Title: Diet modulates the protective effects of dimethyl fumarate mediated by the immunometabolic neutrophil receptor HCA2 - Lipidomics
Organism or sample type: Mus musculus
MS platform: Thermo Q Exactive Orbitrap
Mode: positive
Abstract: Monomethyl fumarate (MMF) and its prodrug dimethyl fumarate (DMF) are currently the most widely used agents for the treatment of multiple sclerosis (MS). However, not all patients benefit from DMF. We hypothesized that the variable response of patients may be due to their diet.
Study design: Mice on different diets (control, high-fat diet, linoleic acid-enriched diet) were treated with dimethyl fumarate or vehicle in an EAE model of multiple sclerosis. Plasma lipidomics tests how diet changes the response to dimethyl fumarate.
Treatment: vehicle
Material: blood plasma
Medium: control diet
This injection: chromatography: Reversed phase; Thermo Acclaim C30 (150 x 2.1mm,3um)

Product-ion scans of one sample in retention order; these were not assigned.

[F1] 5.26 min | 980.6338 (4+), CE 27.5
masses = [283.1758,309.2797,310.2833,443.3683,508.3660,614.0381,899.5663,2679.3669]
heights = [5,100,27,5,9,7,7,9]

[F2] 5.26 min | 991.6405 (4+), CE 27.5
masses = [283.1763,307.2643,309.2795,310.2837,371.2257,506.3476,537.0147,708.2458,1095.7059,2286.9224]
heights = [6,8,100,23,8,6,6,7,8,7]

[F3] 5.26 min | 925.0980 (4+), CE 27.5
masses = [309.2797,310.2850,327.2037,508.4204,550.8053,803.9601,2019.8065,2120.3726,2816.2852,3231.4819]
heights = [100,11,8,10,7,9,10,10,10,11]

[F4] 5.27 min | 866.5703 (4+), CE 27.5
masses = [309.2797,310.2842,336.1244,429.1353,508.4251,703.3494,794.9207,994.6291,1429.2147,2343.3625]
heights = [100,17,4,5,5,5,5,6,6,6]

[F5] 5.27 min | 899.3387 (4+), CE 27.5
masses = [307.2645,309.2798,310.2837,494.9745,869.2951,874.6507,1297.8661,1395.5663]
heights = [10,100,19,7,8,8,8,9]

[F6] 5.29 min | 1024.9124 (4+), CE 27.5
masses = [309.2798,310.2820,319.1790,327.8935,415.9195,632.2259,730.8945,762.3007,1482.9551,1597.8696]
heights = [100,18,7,8,8,11,10,9,10,12]

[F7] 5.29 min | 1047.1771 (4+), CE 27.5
masses = [309.2797,310.2830,415.2525,546.4402,1323.3545]
heights = [100,30,10,11,14]

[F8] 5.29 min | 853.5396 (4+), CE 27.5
masses = [248.0547,283.2643,309.2798,310.2833,311.2863,467.6076,508.0584,619.1737,1648.7880]
heights = [13,17,100,21,10,12,12,13,16]

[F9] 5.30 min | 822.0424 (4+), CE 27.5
masses = [283.2626,287.2763,309.2796,310.2826,548.6280,613.2109,639.3558,672.3567,1970.2755,2154.3503]
heights = [11,8,100,27,10,10,11,12,13,14]

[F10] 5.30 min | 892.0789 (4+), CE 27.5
masses = [309.2791,310.2824,508.4359,509.9268,1499.8295,2452.5032]
heights = [100,24,13,21,15,16]

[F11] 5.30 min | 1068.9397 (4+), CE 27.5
masses = [309.2793,310.2858,463.1720,508.4385,526.6389,526.7191,535.6223,1494.3875,2067.0964,2652.6858]
heights = [100,22,17,16,17,17,18,24,24,26]

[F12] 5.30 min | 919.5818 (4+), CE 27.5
masses = [283.2641,309.2791,310.2845,457.0421,508.1742,1438.3231,1880.6927,2169.8403,2487.1797,3404.3411]
heights = [25,100,17,12,15,14,14,14,16,17]

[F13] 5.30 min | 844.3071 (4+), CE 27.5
masses = [307.2650,309.2793,310.2835,609.9182,684.1121,711.7026,993.7588,2052.7173,2191.7583,2540.8103]
heights = [10,100,20,6,6,6,7,7,7,8]

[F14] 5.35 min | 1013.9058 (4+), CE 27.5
masses = [295.9259,309.2799,309.7348,310.2834,349.5088,863.7017,1153.3994,2900.3525]
heights = [5,100,5,23,5,8,8,8]

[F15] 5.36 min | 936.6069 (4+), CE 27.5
masses = [283.1771,307.2638,309.2794,310.2845,327.2028,448.2701,677.3616,825.1107,1260.4088,2787.4614]
heights = [5,5,100,21,5,5,7,6,6,7]

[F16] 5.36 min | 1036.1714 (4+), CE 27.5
masses = [303.4116,309.2797,310.2829,441.5491,445.0980,508.3077,1028.5939,4015.3594]
heights = [7,100,26,7,6,8,8,11]

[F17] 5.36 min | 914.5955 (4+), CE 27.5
masses = [283.2647,307.2665,309.2800,310.2831,356.6795,528.8222,2288.3662,2771.1741]
heights = [5,7,100,13,5,6,10,9]

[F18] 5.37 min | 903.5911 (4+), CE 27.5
masses = [307.2645,309.2794,310.2837,343.1998,606.3109,634.2611,725.3921,2943.0081]
heights = [8,100,20,8,8,9,10,13]

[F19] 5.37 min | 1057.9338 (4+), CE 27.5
masses = [309.2788,310.2834,593.2169,783.0161,975.5154,1370.9465,1599.4258,2125.5388,2536.8914,3577.8647]
heights = [100,17,15,16,17,18,23,19,21,23]

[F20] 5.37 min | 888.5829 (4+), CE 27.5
masses = [248.1757,307.2645,309.2795,310.2831,320.5865,545.7250,598.6124,739.1212,1468.4889,3551.8096]
heights = [4,6,100,26,6,6,8,8,9,9]

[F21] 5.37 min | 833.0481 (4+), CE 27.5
masses = [283.2619,307.2627,309.2799,310.2831,508.3243,545.4618,646.7978,890.6894,1134.3132,1337.5769]
heights = [6,9,100,20,7,5,6,6,7,7]

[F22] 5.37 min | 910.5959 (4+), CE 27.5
masses = [283.2638,295.2650,309.2798,310.2841,389.6491,406.4165,414.6548,514.5645,661.3251,1081.6484]
heights = [7,6,100,29,7,6,7,7,9,9]

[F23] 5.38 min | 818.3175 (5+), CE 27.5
masses = [281.2732,287.1046,309.2798,310.2816,470.6505,800.5854,1443.4594,1583.8978,1596.0685,2878.6880]
heights = [10,9,100,19,12,14,13,14,13,14]

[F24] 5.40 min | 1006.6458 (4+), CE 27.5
masses = [309.2800,310.2817,552.7320,678.9178,779.3456,794.6443,1710.7130,1798.7634,3548.5588,3975.6470]
heights = [100,25,25,26,31,26,35,33,34,40]

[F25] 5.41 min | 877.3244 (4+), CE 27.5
masses = [265.2520,309.2795,310.2833,466.0255,590.4072,921.5857,931.0144,938.1276,2585.8254]
heights = [5,100,11,6,6,6,6,6,8]

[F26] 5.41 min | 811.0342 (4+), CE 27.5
masses = [307.2643,309.2794,417.3376,508.3064,513.2921,555.8594,572.5424,601.8159,820.1407,1086.8987]
heights = [16,100,7,8,8,8,7,9,8,9]

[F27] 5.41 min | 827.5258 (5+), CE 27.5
masses = [283.2639,309.2792,310.2834,311.2901,419.4105,637.5001,848.5232,894.3839]
heights = [17,100,25,8,7,8,10,9]

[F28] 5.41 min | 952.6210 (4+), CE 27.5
masses = [283.2636,309.2792,419.3068,508.3223,946.4109,1020.8961,1344.3943,1458.6115,1826.0496,2759.2551]
heights = [35,100,16,24,16,19,18,16,16,21]

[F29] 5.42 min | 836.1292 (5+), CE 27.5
masses = [307.2685,309.2784,310.2836,453.1989,458.2452,720.7384,824.7488,1597.7788,1942.5244,1963.3000]
heights = [15,100,27,15,16,15,15,17,16,18]

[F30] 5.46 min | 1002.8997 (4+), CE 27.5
masses = [283.1753,309.2795,310.2835,327.2033,328.9475,371.2281,645.7953,1065.2047,1987.0448]
heights = [5,100,21,7,4,7,6,5,7]

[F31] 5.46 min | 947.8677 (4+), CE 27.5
masses = [283.1769,287.1489,309.2794,310.2826,327.2036,371.2318,415.2566,718.7238,864.6049,1799.4879]
heights = [6,4,100,20,10,4,6,5,5,6]

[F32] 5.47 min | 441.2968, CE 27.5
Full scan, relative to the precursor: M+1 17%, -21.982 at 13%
masses = [54.9280,91.9482,91.9541,151.8850,441.2954]
heights = [13,27,48,16,100]

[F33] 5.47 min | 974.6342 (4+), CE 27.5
masses = [283.2639,296.1888,309.2793,310.2809,355.1192,508.3358,1831.4702,3665.0725]
heights = [26,11,100,16,11,19,16,20]

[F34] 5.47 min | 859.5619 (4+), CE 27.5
masses = [283.2631,309.2800,310.2831,351.2843,382.0534,708.2219,1399.5887,2744.2454]
heights = [8,100,21,7,8,10,11,12]

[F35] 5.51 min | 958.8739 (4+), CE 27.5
masses = [283.1756,307.2654,309.2794,310.2833,327.2032,415.2610,459.2789,1422.4202,1500.5604,2819.4170]
heights = [5,5,100,20,6,4,5,4,5,5]

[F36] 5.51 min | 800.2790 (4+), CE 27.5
masses = [227.4433,307.2637,309.2795,310.2818,970.9232,1589.3942,1952.4037]
heights = [6,12,100,13,10,9,11]

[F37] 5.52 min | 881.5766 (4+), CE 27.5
masses = [283.2653,309.2791,310.2834,661.7203,1355.4637,1592.8240,1952.4900,2025.7360,2030.8488,3273.8467]
heights = [13,100,15,13,13,16,14,14,13,15]

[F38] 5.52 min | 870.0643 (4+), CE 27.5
masses = [309.2801,310.2859,329.8731,390.4849,461.4784,562.5284,1335.5242,2303.0566]
heights = [100,22,13,11,15,14,16,17]

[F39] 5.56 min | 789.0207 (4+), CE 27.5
masses = [303.6373,309.2794,310.2826,327.4485,604.2759,746.5961,976.4823,1373.4133,2065.8687,2718.6458]
heights = [6,100,12,6,7,7,9,11,11,10]

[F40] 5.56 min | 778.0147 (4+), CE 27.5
masses = [220.9753,309.2796,310.2820,355.0694,414.3637,476.3113,1164.9005]
heights = [10,100,18,14,12,12,15]

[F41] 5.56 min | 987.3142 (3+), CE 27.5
masses = [245.6103,307.2640,309.2798,310.2812,311.2808,387.8288,837.2314,2563.6887]
heights = [10,18,100,14,11,10,14,17]

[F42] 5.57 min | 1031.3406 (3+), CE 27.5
masses = [224.3321,309.2795,355.2572,383.0735,383.1407,390.7539,670.8153,1698.8062,2200.1423,3056.1177]
heights = [11,100,16,15,13,16,15,22,21,21]

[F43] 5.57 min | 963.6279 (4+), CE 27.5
masses = [264.3463,283.2645,293.0409,309.2791,310.2822,731.5615,878.5697]
heights = [10,40,10,100,11,15,13]

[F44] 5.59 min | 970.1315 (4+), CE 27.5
masses = [283.1748,309.2797,310.2835,311.2887,647.1373,761.1122,870.0336,1182.5554,1626.0377,3501.8655]
heights = [4,100,20,4,4,5,4,5,6,6]

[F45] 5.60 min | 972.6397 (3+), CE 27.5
masses = [307.2641,309.2795,310.2826,480.6479,708.5975,1026.4973]
heights = [18,100,19,12,13,14]

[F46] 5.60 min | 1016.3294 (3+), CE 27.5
masses = [309.2791,310.2797,456.6781,620.2115,628.6798,887.5636,894.6940,1747.8391,2166.5637,2303.7258]
heights = [100,17,17,17,17,21,19,21,23,22]

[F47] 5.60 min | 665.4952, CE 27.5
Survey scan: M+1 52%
masses = [91.9481,91.9539,210.1656,401.6629,409.2565,665.4979]
heights = [22,29,9,11,19,100]

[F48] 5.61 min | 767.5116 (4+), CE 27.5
masses = [283.2622,309.2789,310.2833,404.9435,505.5465,508.2788,930.7283,983.1811,990.7278,1600.9379]
heights = [12,100,21,9,8,17,11,11,11,12]

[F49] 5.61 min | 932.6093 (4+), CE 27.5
masses = [309.2791,310.2823,320.4558,1466.8992]
heights = [100,26,8,10]

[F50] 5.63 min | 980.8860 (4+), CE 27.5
masses = [309.2793,310.2821,371.2277,707.3132,1668.1277,2801.2710,3460.0757,3636.7793]
heights = [100,28,7,6,6,9,8,7]

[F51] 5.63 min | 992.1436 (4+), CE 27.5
masses = [282.0495,309.2798,310.2825,344.5455,634.2800,691.4366,727.7671,1135.1289,1593.8939]
heights = [4,100,20,4,5,5,6,5,7]

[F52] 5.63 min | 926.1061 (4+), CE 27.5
masses = [283.1779,309.2794,310.2823,327.2051,337.2748,454.3168,549.2962,671.0078,1058.3177,1076.3224]
heights = [7,100,23,7,9,5,6,5,6,6]

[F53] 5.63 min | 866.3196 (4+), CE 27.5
masses = [296.8916,309.2796,310.2821,334.3025,388.6520,549.0445,1590.8593,1750.5452,2855.0422,2863.0808]
heights = [5,100,13,5,6,9,8,8,9,8]

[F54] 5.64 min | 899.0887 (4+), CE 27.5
masses = [283.1761,309.2794,310.2836,311.2881,387.6267,397.1700,617.0715,1055.8162]
heights = [5,100,20,5,5,5,5,7]

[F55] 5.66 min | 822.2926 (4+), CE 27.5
masses = [307.2632,309.2794,310.2828,454.6723,508.0959,746.0224,804.5586,1211.9185,1474.3826,2270.0137]
heights = [5,100,14,5,6,6,13,6,6,6]

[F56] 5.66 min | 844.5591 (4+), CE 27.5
masses = [309.2794,310.2825,650.0899,661.4839,689.5496,785.4742,806.5250,928.1927,2211.2747,2541.0007]
heights = [100,18,7,20,5,13,5,5,6,7]

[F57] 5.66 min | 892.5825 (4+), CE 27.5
masses = [283.2657,309.2791,310.2826,398.9037,664.6144,780.7776]
heights = [9,100,15,7,8,8]

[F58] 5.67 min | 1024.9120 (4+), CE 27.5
masses = [309.2794,310.2844,396.6192,489.8036,508.2308,878.2973,3763.4714]
heights = [100,11,11,12,17,16,18]

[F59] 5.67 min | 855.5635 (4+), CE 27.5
masses = [309.2794,310.2817,320.0156,328.4580,371.2330,375.1155,459.2851,461.7538,1437.6443,1862.2650]
heights = [100,26,4,4,5,5,5,4,7,8]

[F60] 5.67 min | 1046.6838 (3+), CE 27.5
masses = [259.4973,309.2799,310.2821,502.6772,551.0068,596.1410,1932.0061,2474.3105,2833.8081,3057.4045]
heights = [13,100,20,11,12,13,16,20,16,17]

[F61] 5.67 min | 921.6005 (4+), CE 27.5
masses = [267.0061,309.2791,310.2835,617.0323,757.0200,1078.9954,1273.9023,1736.9438,3074.7773]
heights = [7,100,17,8,9,10,10,11,12]

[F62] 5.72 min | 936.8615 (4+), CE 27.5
masses = [283.1761,307.2606,309.2795,310.2850,386.9381,446.1140,462.8508,506.5616,508.4145,2469.5054]
heights = [3,4,100,19,4,4,5,4,4,6]

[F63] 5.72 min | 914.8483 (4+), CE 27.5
masses = [287.1493,309.2798,310.2820,327.2036,758.9617,932.3687,1105.9084,1188.0090,1626.6150,1931.7546]
heights = [4,100,17,4,5,4,5,5,6,5]

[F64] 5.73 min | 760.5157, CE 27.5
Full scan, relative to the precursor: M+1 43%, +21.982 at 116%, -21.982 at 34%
masses = [89.0601,91.9475,91.9537,133.0867,148.0043,184.0741,395.2567,502.2608,508.2523,520.2716]
heights = [9,4,7,4,100,26,3,19,4,5]

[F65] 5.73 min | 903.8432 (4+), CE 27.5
masses = [309.2792,310.2835,681.6174,726.7604,855.4393,868.2115,925.4927,1457.7599,1742.3086,2106.7930]
heights = [100,22,7,7,8,7,7,9,8,9]

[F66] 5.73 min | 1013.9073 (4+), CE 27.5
masses = [309.2805,310.2831,362.9267,493.4560,1369.7866,1406.2704,1864.5516]
heights = [100,42,14,16,19,20,24]

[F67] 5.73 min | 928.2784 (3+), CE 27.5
masses = [206.9368,307.2639,309.2798,310.2842,323.3136,357.5125,508.1857,652.2595,1266.1740,1304.9464]
heights = [11,25,100,16,15,14,18,15,16,19]

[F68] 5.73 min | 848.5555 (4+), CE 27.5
masses = [254.7066,269.8190,283.2657,285.1899,298.0637,300.4758,309.2795,310.2824,529.6669,926.3505]
heights = [10,9,17,9,9,10,100,13,11,13]

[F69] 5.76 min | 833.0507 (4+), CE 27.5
masses = [265.2549,309.2795,310.2823,397.6636,455.9536,1175.0515,1177.2161,1590.8037,1734.8741,2458.0007]
heights = [5,100,21,5,4,6,6,8,5,6]

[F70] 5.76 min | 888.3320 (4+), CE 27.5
masses = [280.1951,309.2799,310.2845,635.2374,890.9196]
heights = [6,100,19,8,8]

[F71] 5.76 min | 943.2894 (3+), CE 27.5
masses = [197.2358,216.2431,231.8466,300.0159,307.2652,309.2795,310.2831,840.1294]
heights = [8,7,7,10,20,100,29,9]

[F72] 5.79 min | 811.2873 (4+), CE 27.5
masses = [283.2656,307.2614,309.2794,310.2836,421.2083]
heights = [5,4,100,11,4]

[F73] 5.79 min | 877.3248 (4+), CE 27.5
masses = [309.2795,310.2840,344.3615,927.3956,2199.8420,2358.0479]
heights = [100,15,5,6,7,8]

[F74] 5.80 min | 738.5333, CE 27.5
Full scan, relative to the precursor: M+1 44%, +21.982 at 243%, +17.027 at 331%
masses = [89.0599,91.9534,104.0309,224.8189,257.0472,309.2787,553.8348,606.2247]
heights = [39,100,18,23,18,28,23,21]

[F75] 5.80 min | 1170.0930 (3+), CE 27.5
masses = [294.0367,309.2782,310.2843,372.5373,373.7747,654.2672,705.0640,766.7826,1082.8345,1306.9708]
heights = [17,100,22,16,17,21,21,22,25,23]

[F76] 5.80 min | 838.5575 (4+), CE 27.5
masses = [283.2638,309.2797,310.2821,655.4908,779.4858,838.5592,960.6426,1353.5719,1362.4899,2385.9099]
heights = [25,100,24,39,27,23,18,17,17,21]

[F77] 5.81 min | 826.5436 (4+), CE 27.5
masses = [283.2639,309.2798,448.7651,537.3203,607.0576,669.4999,673.2968,857.0343,857.8416,1508.2383]
heights = [22,100,15,15,15,15,18,15,20,17]

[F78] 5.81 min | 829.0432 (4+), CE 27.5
masses = [232.3902,242.4940,309.2797,310.2812,682.8963,3220.1445]
heights = [7,7,100,11,9,13]

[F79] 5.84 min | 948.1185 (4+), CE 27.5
masses = [283.1768,309.2794,310.2841,475.0897,528.1956,820.9835,880.7692,1094.7612,1563.5129,2688.1584]
heights = [8,100,30,9,11,9,9,9,10,11]

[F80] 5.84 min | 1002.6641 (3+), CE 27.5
masses = [307.2647,309.2794,310.2824,349.9386,423.5953,425.7726,476.3103,479.7821,639.5643,781.3790]
heights = [7,100,26,5,6,5,5,5,6,6]

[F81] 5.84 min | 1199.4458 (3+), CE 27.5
masses = [309.2794,310.2813,435.6595,617.6154,713.8881,751.8128,767.5197,1216.6498,1538.0798,2439.2913]
heights = [100,30,19,22,24,24,23,24,24,29]

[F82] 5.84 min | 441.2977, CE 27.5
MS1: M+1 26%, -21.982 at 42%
masses = [65.9337,91.9030,91.9508,126.8909,128.9176,257.0197,315.1554,441.2986]
heights = [11,12,74,11,11,12,13,100]

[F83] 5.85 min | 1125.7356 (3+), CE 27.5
masses = [253.8505,309.2789,310.2853,520.5837,595.9244,644.7702,833.2437,929.0088,1433.8314,1490.3694]
heights = [19,100,26,24,21,23,22,25,25,28]

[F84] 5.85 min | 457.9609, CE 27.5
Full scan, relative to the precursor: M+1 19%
masses = [72.0943,91.9489,91.9550,291.9755,301.9944,345.9846,347.8075,368.3435,389.9746,390.3051]
heights = [14,45,31,23,46,100,17,20,67,19]

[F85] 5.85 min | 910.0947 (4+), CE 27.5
masses = [309.2802,310.2827,340.7716,497.4381,647.4989,783.5047,1321.6619,2136.3728,2360.9790,2696.7468]
heights = [100,17,9,12,16,17,17,14,15,14]

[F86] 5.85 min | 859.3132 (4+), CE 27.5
masses = [274.8632,283.2639,290.4510,309.2799,1192.5383,2640.2766]
heights = [14,16,12,100,18,20]

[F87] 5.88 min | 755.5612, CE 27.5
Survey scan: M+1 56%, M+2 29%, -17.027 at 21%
masses = [76.0071,87.0443,89.0602,91.9484,91.9544,143.0009,188.2149,508.1531]
heights = [38,36,70,100,90,38,39,61]

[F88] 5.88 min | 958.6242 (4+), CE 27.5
masses = [307.2651,309.2797,310.2832,324.1256,592.9266,1253.1106,1934.9154,2614.4858]
heights = [7,100,17,4,5,6,6,7]

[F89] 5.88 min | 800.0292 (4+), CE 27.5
masses = [237.9339,239.1494,307.5889,309.2798,309.3148,310.2843,441.0011,782.5654,3133.6252]
heights = [4,5,4,100,6,18,6,6,8]

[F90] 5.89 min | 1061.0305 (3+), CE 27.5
masses = [240.9769,309.2795,310.2825,333.1489,471.0097,1033.7614,1878.7751,2252.4583,2367.4119,2870.0664]
heights = [8,100,11,7,9,10,11,11,12,10]

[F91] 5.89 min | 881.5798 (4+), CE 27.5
masses = [296.5131,309.2795,310.2827,461.2895,975.2680,999.0202,1073.1718,2012.0585,2740.0188]
heights = [8,100,11,10,11,12,10,13,14]

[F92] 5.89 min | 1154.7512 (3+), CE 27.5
masses = [309.2789,461.8206,536.2823,545.1965,831.0121,842.3068,910.6144,1863.5552,2203.9612,3287.7529]
heights = [100,21,25,23,24,24,23,26,27,38]

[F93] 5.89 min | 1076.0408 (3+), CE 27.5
masses = [275.0250,309.2796,310.2840,438.8439,508.2668,1011.5386,1939.8451,3188.1938]
heights = [10,100,20,11,18,13,14,16]

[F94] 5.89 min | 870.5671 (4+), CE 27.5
masses = [239.1505,247.8118,302.9297,309.2802,310.2846,391.2831,785.0342,1387.8567,1466.0940]
heights = [6,7,6,100,11,8,10,11,10]

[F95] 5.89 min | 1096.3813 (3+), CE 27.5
masses = [248.0748,309.2792,387.1800]
heights = [16,100,23]

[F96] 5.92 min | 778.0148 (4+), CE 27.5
masses = [284.0290,309.2798,310.2818,354.2326,547.8732,863.9310,1119.6550,1508.9823,2560.5271,2641.1184]
heights = [9,100,10,10,10,11,12,14,13,14]

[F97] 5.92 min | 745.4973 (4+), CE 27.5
masses = [210.4500,280.3271,283.2645,309.2793,310.2848,334.0814,726.4774,779.2138,973.0208]
heights = [11,11,14,100,17,11,14,18,15]

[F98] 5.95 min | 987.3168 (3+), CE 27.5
masses = [261.8266,309.2795,310.2849,419.2298,508.3196,593.3376,674.7032,1602.7935,1865.2504,2037.2115]
heights = [7,100,9,8,10,8,9,13,10,10]

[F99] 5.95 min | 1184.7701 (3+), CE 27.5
masses = [281.3965,309.2802,459.6688,523.1288,1076.9755,1331.6881,1625.2069,2607.3611,2785.6636,3082.9790]
heights = [23,100,31,27,31,42,34,32,44,65]

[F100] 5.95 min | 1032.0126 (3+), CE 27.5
masses = [284.7384,308.7135,309.2791,310.2834,515.9052,697.2863,1213.1597,2292.6267,2713.0352]
heights = [5,5,100,19,6,6,8,8,8]
